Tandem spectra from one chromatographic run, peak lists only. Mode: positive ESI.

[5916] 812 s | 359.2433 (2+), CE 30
x:57.071 | i:22 / x:71.086 | i:7 / x:95.086 | i:7 / x:105.070 | i:5 / x:122.097 | i:10 /
x:174.972 | i:6 / x:183.050 | i:18 / x:199.045 | i:65 / x:200.046 | i:17 / x:223.118 | i:15 /
x:237.096 | i:6 / x:239.113 | i:31 / x:240.114 | i:11 / x:255.108 | i:100 / x:256.109 | i:33 /
x:257.106 | i:9 / x:279.181 | i:9 / x:318.919 | i:5

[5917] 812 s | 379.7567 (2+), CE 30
x:57.071 | i:98 / x:67.055 | i:20 / x:69.071 | i:20 / x:71.086 | i:100 / x:81.070 | i:40 /
x:83.086 | i:35 / x:85.102 | i:64 / x:95.086 | i:74 / x:97.102 | i:18 / x:109.101 | i:38 /
x:123.117 | i:18 / x:241.021 | i:31 / x:313.273 | i:49 / x:387.203 | i:17 / x:403.214 | i:54 /
x:404.217 | i:23 / x:405.214 | i:82 / x:406.216 | i:27

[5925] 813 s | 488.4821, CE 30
x:74.097 | i:6 / x:184.073 | i:1 / x:382.368 | i:1 / x:426.393 | i:1 / x:488.483 | i:100

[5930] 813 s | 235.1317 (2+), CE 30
x:57.071 | i:81 / x:71.086 | i:44 / x:95.086 | i:29 / x:104.107 | i:99 / x:118.086 | i:32 /
x:120.081 | i:26 / x:150.990 | i:36 / x:162.975 | i:40 / x:164.984 | i:52 / x:169.000 | i:24 /
x:170.981 | i:40 / x:177.054 | i:33 / x:179.978 | i:30 / x:188.000 | i:93 / x:193.122 | i:100 /
x:193.994 | i:35 / x:194.081 | i:49 / x:194.980 | i:49

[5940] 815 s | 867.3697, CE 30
x:184.073 | i:9 / x:437.193 | i:9 / x:453.167 | i:100 / x:454.171 | i:13

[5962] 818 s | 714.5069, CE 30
x:57.071 | i:46 / x:67.055 | i:37 / x:71.086 | i:35 / x:81.070 | i:58 / x:83.086 | i:30 /
x:85.102 | i:24 / x:93.070 | i:22 / x:95.086 | i:75 / x:97.102 | i:23 / x:107.086 | i:23 /
x:109.101 | i:49 / x:121.101 | i:32 / x:123.117 | i:22 / x:184.073 | i:67 / x:301.210 | i:29 /
x:313.274 | i:28 / x:573.489 | i:60 / x:714.513 | i:100

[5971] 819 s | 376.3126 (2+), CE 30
x:57.071 | i:5 / x:62.061 | i:18 / x:81.070 | i:12 / x:84.081 | i:5 / x:95.086 | i:4 /
x:102.092 | i:100 / x:103.095 | i:5 / x:123.117 | i:48 / x:302.196 | i:31 / x:303.199 | i:5 /
x:311.294 | i:35 / x:312.298 | i:8 / x:368.352 | i:57 / x:369.355 | i:13 / x:376.314 | i:7 /
x:424.305 | i:4 / x:441.332 | i:6 / x:568.458 | i:13

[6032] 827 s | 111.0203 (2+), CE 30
x:55.055 | i:14 / x:68.050 | i:11 / x:69.071 | i:44 / x:87.004 | i:72 / x:88.005 | i:54 /
x:88.503 | i:59 / x:96.010 | i:21 / x:97.010 | i:100 / x:98.007 | i:15 / x:98.513 | i:10 /
x:99.512 | i:14 / x:100.012 | i:9 / x:106.015 | i:20 / x:108.518 | i:10 / x:113.964 | i:23 /
x:115.964 | i:24 / x:131.974 | i:15 / x:133.975 | i:14

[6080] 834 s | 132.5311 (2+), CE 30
x:86.097 | i:45 / x:88.005 | i:53 / x:89.002 | i:44 / x:97.010 | i:100 / x:98.007 | i:76 /
x:99.512 | i:56 / x:100.510 | i:45 / x:106.015 | i:18 / x:107.013 | i:14 / x:108.518 | i:31 /
x:109.515 | i:28 / x:111.020 | i:12 / x:112.018 | i:10 / x:115.964 | i:14 / x:117.960 | i:9 /
x:135.970 | i:8 / x:138.980 | i:8 / x:140.975 | i:6

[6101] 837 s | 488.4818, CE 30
x:184.073 | i:1 / x:488.482 | i:100

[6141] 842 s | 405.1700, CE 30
x:54.076 | i:70 / x:162.153 | i:100 / x:222.128 | i:87 / x:248.304 | i:99

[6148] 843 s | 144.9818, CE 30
x:56.799 | i:81 / x:64.472 | i:91 / x:73.840 | i:76 / x:90.661 | i:85 / x:92.675 | i:100 /
x:118.356 | i:87

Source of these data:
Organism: Mus musculus
Mass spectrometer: Thermo Q Exactive Orbitrap
Sample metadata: method: positive mode; treatment: sham surgery; material: kidney; strain: C57BL/6; time: day 21 after surgery
Study: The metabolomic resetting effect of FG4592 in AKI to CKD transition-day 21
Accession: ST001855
